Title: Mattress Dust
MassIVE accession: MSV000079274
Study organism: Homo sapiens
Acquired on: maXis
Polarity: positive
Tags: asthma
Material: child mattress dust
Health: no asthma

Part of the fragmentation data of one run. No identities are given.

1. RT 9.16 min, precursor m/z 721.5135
720.782 38
721.505 999

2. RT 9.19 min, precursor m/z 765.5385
765.531 999

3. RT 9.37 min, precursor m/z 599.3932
133.086 68
166.086 100
177.112 123
188.097 61
215.125 61
377.218 92
597.394 70
599.386 999

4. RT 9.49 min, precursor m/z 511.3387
377.207 47
397.270 52
511.334 999

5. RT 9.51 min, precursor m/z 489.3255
133.086 85
144.074 42
259.116 42
289.164 41
333.190 55
377.207 50
443.296 42
481.252 46
486.317 77
486.817 75
487.350 46
489.319 999

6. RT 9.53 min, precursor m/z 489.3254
133.086 88
177.110 52
183.184 46
421.231 66
486.309 88
486.820 100
487.365 107
489.322 999

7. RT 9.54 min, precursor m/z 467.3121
133.087 107
464.794 134
467.309 999

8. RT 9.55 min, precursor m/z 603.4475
602.601 59
603.444 999

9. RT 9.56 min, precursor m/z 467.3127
144.074 92
277.089 79
464.296 95
467.308 999

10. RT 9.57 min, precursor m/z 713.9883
133.086 999
144.076 395
166.089 395
177.113 483
188.101 436
221.136 310
232.130 222
289.163 269

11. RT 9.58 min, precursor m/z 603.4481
602.595 51
603.444 999
603.600 50

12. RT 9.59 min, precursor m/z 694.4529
133.089 37
144.073 23
166.087 38
188.102 19
210.116 18
232.130 20
289.161 32
333.187 21
377.211 17
691.491 47
692.505 48
694.448 999

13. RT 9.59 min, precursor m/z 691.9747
133.085 763
144.076 999
166.091 970
177.111 902
188.102 362
210.114 527
221.140 284
232.127 277
265.163 280
289.160 557
290.165 389
333.188 294

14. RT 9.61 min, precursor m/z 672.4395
133.085 35
144.076 23
166.089 13
177.111 49
188.099 15
210.112 14
232.128 19
289.159 31
333.191 17
377.219 16
419.228 11
525.287 12
670.431 12
672.434 999

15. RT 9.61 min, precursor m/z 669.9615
133.085 999
144.076 895
166.089 860
177.112 999
188.101 653
210.115 277
221.138 253
222.144 255
232.127 318
254.141 262
289.160 415
333.186 467
657.355 249

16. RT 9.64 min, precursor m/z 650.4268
133.086 39
144.074 35
166.088 20
177.110 26
178.117 11
221.136 18
289.157 30
333.191 12
334.190 11
647.473 45
647.917 13
648.476 42
650.422 999

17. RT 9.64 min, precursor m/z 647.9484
133.086 999
144.075 574
166.090 302
177.112 554
188.103 255
210.114 161
221.135 314
289.163 337
333.189 260
375.201 168
393.209 176
613.350 195

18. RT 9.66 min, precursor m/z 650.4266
133.087 66
144.076 57
166.090 40
177.114 42
188.104 36
333.175 34
647.472 302
648.479 258
650.423 999

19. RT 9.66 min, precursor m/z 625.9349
133.086 999
144.076 705
166.090 671
177.112 683
188.103 332
210.114 271
221.137 265
289.161 836
305.162 267
309.190 215
333.190 436
393.216 308
435.230 253
569.331 243
613.341 352

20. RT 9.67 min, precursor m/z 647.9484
133.088 394
144.076 999
166.088 342
177.111 364

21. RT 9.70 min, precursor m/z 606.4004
133.085 27
144.075 36
166.089 35
177.114 33
188.100 20
210.111 16
221.133 21
289.161 18
331.174 17
377.210 17
603.445 272
604.444 171
606.397 999

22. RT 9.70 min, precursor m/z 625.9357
133.086 564
144.079 969
166.089 999
177.113 749
243.161 535

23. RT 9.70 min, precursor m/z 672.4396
133.087 36
144.076 32
166.090 50
177.110 28
377.214 31
441.318 29
606.390 73
606.900 26
607.390 37
672.434 999

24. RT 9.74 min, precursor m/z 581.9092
133.085 558
144.078 999
166.089 777
177.111 637
188.100 690
221.136 396
289.150 464
311.292 475
333.192 520
375.194 501
569.319 411
579.499 430

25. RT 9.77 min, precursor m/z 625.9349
124.078 315
133.085 638
144.074 595
166.090 440
177.114 782
188.100 376
232.127 289
283.264 999
289.164 318
322.237 284
377.211 294
419.222 373
421.241 270

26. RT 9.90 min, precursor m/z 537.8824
133.085 999
144.076 783
166.088 841
177.112 666
377.210 747
525.288 873

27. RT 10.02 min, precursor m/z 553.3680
133.086 86
144.076 85
349.189 59
553.362 999

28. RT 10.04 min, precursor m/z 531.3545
144.073 75
529.406 759
531.350 999

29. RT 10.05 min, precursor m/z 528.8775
133.085 835
144.074 999
177.110 649
283.259 601
526.376 661

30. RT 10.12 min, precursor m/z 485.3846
485.380 999

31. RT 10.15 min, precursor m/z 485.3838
483.321 50
485.380 999

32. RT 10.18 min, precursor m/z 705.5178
355.075 36
705.512 999

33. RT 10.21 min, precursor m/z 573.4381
573.435 999

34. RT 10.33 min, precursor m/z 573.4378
573.435 999

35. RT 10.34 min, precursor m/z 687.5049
687.503 999

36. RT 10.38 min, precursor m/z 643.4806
643.474 999

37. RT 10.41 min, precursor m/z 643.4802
641.452 40
643.475 999

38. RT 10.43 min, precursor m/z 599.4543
599.298 10
599.448 999

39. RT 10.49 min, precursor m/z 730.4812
144.072 56
166.091 58
177.113 73
188.103 58
377.212 59
730.478 999

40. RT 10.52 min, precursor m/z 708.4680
133.087 37
144.076 104
166.085 60
177.112 47
221.138 49
232.130 37
333.186 45
421.243 58
708.461 999
